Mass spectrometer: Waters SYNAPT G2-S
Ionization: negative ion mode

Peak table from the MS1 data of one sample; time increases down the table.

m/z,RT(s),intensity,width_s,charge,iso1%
467.304,713,3.2e2,10,-,-
697.409,713,2.6e2,10,-,-
398.370,716,6.5e2,8,-,-
888.674,716,4.5e2,27,-,-
725.509,716,4.2e2,25,-,-
653.389,716,3.6e2,12,-,-
851.468,716,2.8e2,22,-,-
309.174,716,2.7e2,27,-,-
692.462,716,2.5e2,15,-,-
879.590,717,1.2e3,14,-,-
750.504,717,9.7e2,21,-,-
788.549,717,8.4e2,12,-,-
802.572,717,6.3e2,8,-,-
751.522,717,4.7e2,24,-,-
839.572,717,4.4e2,9,-,-
299.258,717,4.1e2,6,-,-
695.470,717,4.0e2,26,-,-
856.609,717,3.7e2,13,-,-
843.564,717,3.6e2,14,1,54
552.461,718,9.4e2,10,1,44
168.989,718,8.8e2,41,-,-
720.476,718,4.4e2,18,-,-
796.529,718,3.8e2,18,-,-
353.343,718,3.8e2,8,-,-
664.583,718,3.5e2,13,-,-
746.568,718,3.5e2,13,-,-
778.503,718,3.5e2,8,-,-
928.595,718,3.2e2,9,-,-
724.513,719,8.2e2,4,-,-
842.670,719,7.2e2,10,1,56
847.553,719,4.4e2,26,-,-
513.321,719,3.5e2,8,-,-
873.566,719,3.4e2,11,-,-
736.485,719,2.9e2,10,-,-
700.530,719,2.5e2,8,-,-
824.524,720,1.0e3,10,-,-
749.578,720,3.6e2,16,-,-
502.292,720,3.2e2,10,-,-
874.545,720,3.1e2,4,-,-
733.502,720,2.7e2,12,-,-
856.523,720,2.7e2,19,-,-
831.579,721,1.3e3,20,-,-
858.523,721,2.9e2,20,-,-
818.447,721,2.9e2,14,-,-
793.523,721,2.8e2,10,-,-
699.512,722,6.6e2,11,-,-
213.015,722,4.9e2,7,-,-
863.568,722,2.6e2,7,-,-
869.518,723,5.2e2,7,-,-
443.245,723,3.2e2,12,-,-
846.552,724,6.5e2,12,-,-
699.491,724,3.1e2,10,-,-
624.197,724,2.9e2,8,-,-
196.984,724,2.7e2,9,-,-
499.306,725,5.0e2,12,-,-
772.577,725,2.4e2,6,-,-
822.522,726,5.7e2,13,-,-
673.496,726,4.5e2,12,-,-
820.507,726,2.9e2,10,-,-
639.493,728,1.2e3,12,1,55
879.570,728,3.7e2,29,-,-
906.583,728,3.1e2,7,-,-
868.521,729,1.2e3,8,-,-
760.488,729,5.2e2,32,-,-
778.539,729,5.0e2,11,-,-
888.453,729,4.6e2,8,-,-
784.515,729,4.4e2,11,-,-
809.539,729,4.1e2,16,-,-
847.518,729,3.8e2,15,1,78
862.518,729,3.2e2,13,-,-
829.580,729,2.8e2,17,-,-
829.507,729,2.6e2,14,-,-
918.490,729,2.5e2,13,-,-
283.264,730,1.7e3,9,1,19
725.520,730,1.6e3,6,-,-
591.442,730,1.3e3,19,1,43
371.280,730,1.1e3,9,-,-
869.474,730,1.1e3,9,-,-
780.485,730,1.0e3,7,-,-
816.548,730,9.2e2,9,-,-
677.521,730,8.6e2,11,-,-
720.490,730,7.6e2,10,-,-
760.497,730,6.2e2,12,-,-
787.491,730,5.9e2,7,-,-
876.479,730,5.3e2,16,-,-
508.340,730,5.2e2,6,-,-
437.363,730,5.1e2,12,-,-
751.509,730,4.9e2,10,-,-
700.498,730,4.8e2,9,-,-
849.549,730,4.1e2,9,-,-
799.545,730,4.1e2,10,-,-
747.569,730,4.0e2,21,-,-
718.480,730,3.6e2,11,-,-
957.625,730,3.6e2,10,-,-
756.555,730,3.5e2,16,-,-
736.486,730,3.5e2,7,-,-
798.523,730,3.5e2,11,-,-
840.519,730,3.4e2,16,-,-
942.602,730,3.4e2,29,-,-
791.487,730,3.1e2,8,-,-
